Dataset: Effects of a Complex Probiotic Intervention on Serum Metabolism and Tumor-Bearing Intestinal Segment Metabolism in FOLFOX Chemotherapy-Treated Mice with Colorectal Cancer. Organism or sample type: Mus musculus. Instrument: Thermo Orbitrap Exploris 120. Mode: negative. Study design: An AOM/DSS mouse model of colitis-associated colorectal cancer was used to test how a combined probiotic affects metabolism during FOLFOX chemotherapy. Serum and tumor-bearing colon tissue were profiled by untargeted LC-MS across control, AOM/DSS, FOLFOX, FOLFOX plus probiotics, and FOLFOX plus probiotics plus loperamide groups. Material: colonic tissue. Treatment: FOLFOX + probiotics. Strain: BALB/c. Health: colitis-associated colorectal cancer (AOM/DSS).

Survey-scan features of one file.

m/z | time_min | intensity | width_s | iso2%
490.329 | 1.76 | 1.0e6 | 5 | -
564.365 | 1.76 | 7.5e5 | 5 | -
313.041 | 1.76 | 6.8e5 | 3 | -
605.319 | 1.76 | 5.7e5 | 5 | -
455.111 | 1.76 | 5.2e5 | 4 | -
578.299 | 1.76 | 4.2e5 | 7 | 30
362.041 | 1.76 | 4.2e5 | 3 | -
455.176 | 1.76 | 4.1e5 | 5 | -
626.344 | 1.76 | 4.0e5 | 5 | -
148.007 | 1.76 | 3.8e5 | 5 | -
335.022 | 1.76 | 3.6e5 | 4 | -
733.548 | 1.76 | 3.5e5 | 4 | -
893.549 | 1.76 | 3.4e5 | 3 | -
375.041 | 1.76 | 3.4e5 | 3 | -
540.163 | 1.76 | 3.1e5 | 3 | -
350.996 | 1.76 | 3.1e5 | 3 | -
378.016 | 1.76 | 3.1e5 | 3 | -
451.080 | 1.76 | 3.0e5 | 3 | -
299.046 | 1.76 | 3.0e5 | 3 | -
929.514 | 1.76 | 2.9e5 | 5 | -
371.242 | 1.76 | 2.8e5 | 7 | -
478.328 | 1.76 | 2.7e5 | 3 | -
156.066 | 1.76 | 2.6e5 | 25 | -
294.112 | 1.76 | 2.4e5 | 3 | -
567.340 | 1.76 | 2.0e5 | 4 | -
540.323 | 1.76 | 1.7e5 | 5 | -
602.344 | 1.77 | 1.9e6 | 5 | 11
156.990 | 1.77 | 1.7e6 | 26 | -
905.515 | 1.77 | 1.2e6 | 4 | -
869.552 | 1.77 | 8.8e5 | 4 | -
485.090 | 1.77 | 8.3e5 | 30 | -
725.397 | 1.77 | 8.2e5 | 5 | -
742.383 | 1.77 | 7.6e5 | 3 | -
73.029 | 1.77 | 7.2e5 | 35 | -
340.059 | 1.77 | 7.0e5 | 4 | -
359.067 | 1.77 | 6.3e5 | 3 | -
541.323 | 1.77 | 5.4e5 | 5 | -
656.337 | 1.77 | 4.5e5 | 5 | -
469.090 | 1.77 | 4.2e5 | 4 | -
315.020 | 1.77 | 3.4e5 | 3 | -
235.973 | 1.77 | 3.2e5 | 23 | -
142.020 | 1.77 | 3.2e5 | 22 | -
1164.863 | 1.77 | 3.1e5 | 3 | -
376.095 | 1.77 | 2.8e5 | 3 | -
315.037 | 1.77 | 2.8e5 | 3 | -
476.312 | 1.77 | 2.8e5 | 4 | -
183.027 | 1.77 | 2.7e5 | 11 | -
549.291 | 1.77 | 2.5e5 | 4 | -
727.410 | 1.77 | 2.5e5 | 4 | -
756.400 | 1.77 | 2.4e5 | 3 | -
230.158 | 1.77 | 2.2e5 | 5 | -
468.106 | 1.77 | 2.2e5 | 3 | -
307.075 | 1.77 | 2.1e5 | 3 | -
434.237 | 1.77 | 1.8e5 | 9 | -
488.313 | 1.78 | 1.5e6 | 5 | -
907.530 | 1.78 | 1.0e6 | 5 | -
486.297 | 1.78 | 9.4e5 | 5 | -
547.274 | 1.78 | 8.7e5 | 5 | -
98.394 | 1.78 | 7.8e5 | 3 | -
563.248 | 1.78 | 5.8e5 | 5 | -
520.255 | 1.78 | 4.5e5 | 4 | -
867.537 | 1.78 | 4.4e5 | 4 | -
527.310 | 1.78 | 4.1e5 | 4 | -
386.075 | 1.78 | 3.4e5 | 15 | -
546.315 | 1.78 | 2.9e5 | 4 | -
86.024 | 1.78 | 2.8e5 | 26 | -
581.319 | 1.78 | 2.8e5 | 10 | -
536.229 | 1.78 | 2.7e5 | 4 | -
454.118 | 1.78 | 2.3e5 | 13 | -
396.135 | 1.78 | 2.1e5 | 3 | -
655.357 | 1.78 | 1.9e5 | 3 | -
909.546 | 1.79 | 1.9e6 | 4 | -
524.276 | 1.79 | 1.6e6 | 5 | -
654.323 | 1.79 | 1.5e6 | 5 | -
525.295 | 1.79 | 1.3e6 | 5 | -
388.178 | 1.79 | 1.1e6 | 6 | -
528.308 | 1.79 | 5.8e5 | 5 | -
423.153 | 1.79 | 5.4e5 | 5 | -
275.022 | 1.79 | 5.0e5 | 4 | -
133.050 | 1.79 | 4.9e5 | 9 | -
653.340 | 1.79 | 4.1e5 | 5 | -
652.310 | 1.79 | 4.1e5 | 6 | -
272.095 | 1.79 | 3.6e5 | 4 | -
158.061 | 1.79 | 3.2e5 | 31 | -
528.262 | 1.79 | 3.1e5 | 5 | -
104.034 | 1.79 | 3.0e5 | 11 | -
640.344 | 1.79 | 2.9e5 | 4 | -
457.137 | 1.79 | 2.2e5 | 3 | -
562.221 | 1.79 | 2.1e5 | 3 | -
641.087 | 1.79 | 1.9e5 | 7 | -
98.395 | 1.80 | 1.6e6 | 3 | -
293.175 | 1.80 | 1.2e6 | 17 | -
544.300 | 1.80 | 1.1e6 | 5 | -
488.090 | 1.80 | 7.5e5 | 13 | -
98.506 | 1.80 | 7.2e5 | 4 | -
560.273 | 1.80 | 7.2e5 | 4 | -
226.082 | 1.80 | 5.6e5 | 5 | -
95.025 | 1.80 | 5.2e5 | 25 | -
913.572 | 1.80 | 5.1e5 | 4 | -
993.621 | 1.80 | 3.9e5 | 3 | -
